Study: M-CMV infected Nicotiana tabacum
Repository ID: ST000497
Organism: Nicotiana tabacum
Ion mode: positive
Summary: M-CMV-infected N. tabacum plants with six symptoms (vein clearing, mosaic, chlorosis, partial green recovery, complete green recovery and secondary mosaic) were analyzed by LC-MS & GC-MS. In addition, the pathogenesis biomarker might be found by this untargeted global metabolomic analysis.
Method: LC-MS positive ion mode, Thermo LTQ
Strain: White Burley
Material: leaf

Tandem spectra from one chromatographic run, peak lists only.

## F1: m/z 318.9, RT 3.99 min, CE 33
mz: 90.7 121.0 147.0 151.1 169.3 187.2 195.0 195.9 205.0 206.5 223.3 226.3 242.3 243.2 245.1 257.3 259.4 261.2 262.1 272.1 272.9 274.2 277.0 283.2 286.3 287.2 288.4 290.4 291.4 292.4 297.0 299.1 300.5 301.4 303.5 318.8
Abund: 0.06 0.05 0.05 0.05 0.05 0.08 0.08 0.05 0.07 0.08 0.06 0.37 0.06 0.05 0.12 0.05 0.05 0.07 0.14 0.06 0.09 0.11 0.09 0.19 0.07 0.23 0.12 0.09 0.09 0.08 0.05 0.11 1.00 0.52 0.05 0.06

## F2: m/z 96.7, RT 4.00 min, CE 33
mz: 55.0 97.0
Abund: 0.01 1.00

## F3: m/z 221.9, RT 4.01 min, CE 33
mz: 90.9 108.9 118.0 119.0 122.0 127.2 140.9 145.0 147.1 150.0 151.2 159.3 161.1 162.2 163.2 165.1 175.1 176.1 177.2 178.0 179.1 185.2 189.0 190.0 190.8 191.7 193.2 194.1 195.1 202.2 203.1 204.0 205.0 206.1 206.9 208.2
Abund: 0.12 0.07 0.04 0.09 0.04 0.04 0.06 0.05 0.08 0.05 0.09 0.10 0.14 0.06 0.18 0.19 0.24 0.14 0.17 0.16 0.22 0.12 0.21 0.30 0.04 0.09 0.39 0.28 0.04 0.09 1.00 0.75 0.27 0.09 0.11 0.04

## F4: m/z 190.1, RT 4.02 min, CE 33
mz: 155.1 172.9
Abund: 0.05 1.00

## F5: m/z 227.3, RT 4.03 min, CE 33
mz: 180.0 181.1 195.0 196.2 209.1 210.2
Abund: 0.27 0.04 1.00 0.06 0.77 0.08

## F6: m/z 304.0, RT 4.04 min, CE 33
mz: 199.0 285.2 286.0 286.9
Abund: 0.20 0.10 0.06 1.00

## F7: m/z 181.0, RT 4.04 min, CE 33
mz: 132.1 133.0 133.9 135.0 149.0 162.3 163.0
Abund: 0.06 0.63 1.00 0.17 0.04 0.07 0.24

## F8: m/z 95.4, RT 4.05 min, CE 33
mz: 93.8
Abund: 1.00

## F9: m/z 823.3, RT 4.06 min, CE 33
mz: 506.4 538.3 611.4 627.5 628.5 629.6 642.8 643.4 659.4 660.4 661.3 668.3 700.2 773.4 789.5 790.7 791.4 805.4
Abund: 0.16 0.95 0.10 0.21 0.14 0.04 0.05 0.19 0.44 0.35 0.11 0.11 0.40 0.26 0.06 0.07 0.45 1.00

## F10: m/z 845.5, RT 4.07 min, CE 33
mz: 542.4 650.5 690.4 691.4 722.4 723.5 813.4 814.5
Abund: 0.03 0.04 0.18 0.07 0.18 0.05 1.00 0.31

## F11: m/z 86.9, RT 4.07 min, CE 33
mz: 68.9 86.8
Abund: 0.01 1.00

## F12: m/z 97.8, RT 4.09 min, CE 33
mz: 54.9 68.9 98.0
Abund: 0.03 0.03 1.00

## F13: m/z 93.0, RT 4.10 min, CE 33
mz: 60.9 92.9
Abund: 0.02 1.00

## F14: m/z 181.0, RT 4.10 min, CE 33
mz: 133.1 134.0 163.1
Abund: 0.07 0.10 1.00

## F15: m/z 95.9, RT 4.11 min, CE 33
mz: 94.9 95.9
Abund: 0.59 1.00

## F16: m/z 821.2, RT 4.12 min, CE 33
mz: 303.2 583.5 627.4 641.4 659.3 789.4 803.5
Abund: 0.05 0.05 0.43 0.26 1.00 0.05 0.25

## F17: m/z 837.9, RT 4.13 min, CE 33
mz: 403.5 505.2 510.6 590.3 611.6 643.3 657.3 660.2 666.4 675.2 676.2 680.4 682.3 714.4 721.8 747.4 750.2 763.3 765.2 766.7 772.2 773.4 776.7 787.5 791.6 801.0 804.5 805.3 806.2 807.1 808.2 815.3 819.2 819.8 820.7 824.8
Abund: 0.03 0.05 0.04 0.04 0.03 0.20 0.06 0.10 0.03 0.34 0.13 0.03 0.08 1.00 0.05 0.05 0.04 0.05 0.06 0.07 0.04 0.07 0.03 0.04 0.07 0.03 0.22 0.62 0.09 0.03 0.03 0.03 0.45 0.10 0.06 0.04

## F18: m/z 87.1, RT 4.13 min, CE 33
mz: 86.0 86.9
Abund: 0.57 1.00

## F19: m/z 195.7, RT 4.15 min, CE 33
mz: 133.9 163.0 163.9 177.1 178.0 181.7
Abund: 0.04 0.24 1.00 0.04 0.06 0.05

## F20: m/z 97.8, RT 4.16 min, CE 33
mz: 54.9 68.9 97.9
Abund: 0.01 0.03 1.00

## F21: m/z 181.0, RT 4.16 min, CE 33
mz: 132.1 133.0 134.0 135.1 149.0 162.1 163.1
Abund: 0.04 0.62 1.00 0.18 0.04 0.05 0.60

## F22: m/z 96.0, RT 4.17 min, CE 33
mz: 95.0 95.9
Abund: 0.84 1.00

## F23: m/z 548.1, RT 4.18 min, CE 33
mz: 385.4 530.6 531.2
Abund: 0.04 0.16 1.00

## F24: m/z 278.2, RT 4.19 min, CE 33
mz: 90.9 105.0 116.9 155.1 191.1 233.0 234.1
Abund: 0.15 0.13 0.16 0.11 0.11 1.00 0.17

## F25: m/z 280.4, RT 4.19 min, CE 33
mz: 91.0 92.0 104.9 105.9 117.1 118.0 149.0 155.1 156.1 191.0 192.2 204.8 206.0 233.1 234.1 235.1
Abund: 0.10 0.06 0.10 0.06 0.10 0.08 0.09 0.04 0.07 0.03 0.09 0.21 0.05 0.12 1.00 0.09

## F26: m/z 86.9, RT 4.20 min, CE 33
mz: 85.9 86.9
Abund: 0.56 1.00

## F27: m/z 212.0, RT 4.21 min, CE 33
mz: 195.1
Abund: 1.00

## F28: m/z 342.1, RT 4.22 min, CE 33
mz: 325.1
Abund: 1.00

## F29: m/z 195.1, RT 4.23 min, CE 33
mz: 133.1 134.0 135.0
Abund: 0.07 1.00 0.28

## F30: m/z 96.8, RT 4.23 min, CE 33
mz: 55.0 68.9 96.9
Abund: 0.01 0.01 1.00
